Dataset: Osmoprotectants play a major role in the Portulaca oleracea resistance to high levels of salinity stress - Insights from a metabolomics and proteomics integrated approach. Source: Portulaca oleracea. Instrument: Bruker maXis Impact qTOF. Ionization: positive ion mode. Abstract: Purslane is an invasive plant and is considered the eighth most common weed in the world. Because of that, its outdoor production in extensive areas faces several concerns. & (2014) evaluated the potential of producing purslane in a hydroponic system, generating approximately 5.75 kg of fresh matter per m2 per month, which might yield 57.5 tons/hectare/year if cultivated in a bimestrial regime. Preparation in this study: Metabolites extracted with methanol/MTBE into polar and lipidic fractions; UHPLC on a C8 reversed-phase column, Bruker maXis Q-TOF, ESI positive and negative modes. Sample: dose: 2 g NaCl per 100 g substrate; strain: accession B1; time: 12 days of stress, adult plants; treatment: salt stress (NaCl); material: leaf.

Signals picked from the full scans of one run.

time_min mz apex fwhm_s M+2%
0.08 365.3 2.6e3 2 -
0.08 763.2 2.2e3 2 -
0.08 341.3 2.0e3 1 -
0.08 764.2 1.9e3 2 -
0.08 281.2 1.7e3 2 -
0.08 245.1 1.6e3 3 -
0.08 135.0 1.5e3 4 -
0.08 285.2 1.3e3 2 -
0.08 309.2 1.2e3 2 -
0.08 591.5 2.9e3 2 -
0.08 537.3 2.8e3 2 -
0.08 399.3 2.6e3 2 -
0.08 305.2 2.5e3 3 -
0.08 355.3 2.3e3 1 -
0.08 443.3 2.3e3 2 -
0.08 487.4 2.2e3 2 -
0.08 581.4 2.2e3 2 -
0.08 531.4 2.2e3 2 -
0.08 829.7 2.0e3 2 -
0.08 385.2 2.0e3 3 -
0.08 367.3 1.9e3 1 -
0.08 625.4 1.9e3 1 -
0.08 765.2 1.8e3 1 -
0.08 619.4 1.7e3 1 -
0.08 267.2 1.7e3 2 -
0.08 291.2 1.6e3 2 -
0.08 211.1 1.5e3 2 -
0.09 442.3 2.8e3 2 -
0.09 158.1 2.7e3 4 -
0.09 577.5 2.3e3 2 -
0.09 399.2 2.2e3 2 -
0.09 801.7 2.1e3 1 -
0.09 241.1 2.1e3 3 -
0.09 563.5 2.0e3 2 -
0.09 575.4 1.9e3 1 -
0.09 122.1 1.9e3 2 -
0.09 449.3 1.8e3 2 -
0.09 381.3 1.8e3 1 -
0.09 349.2 1.7e3 1 -
0.09 641.1 1.6e3 2 -
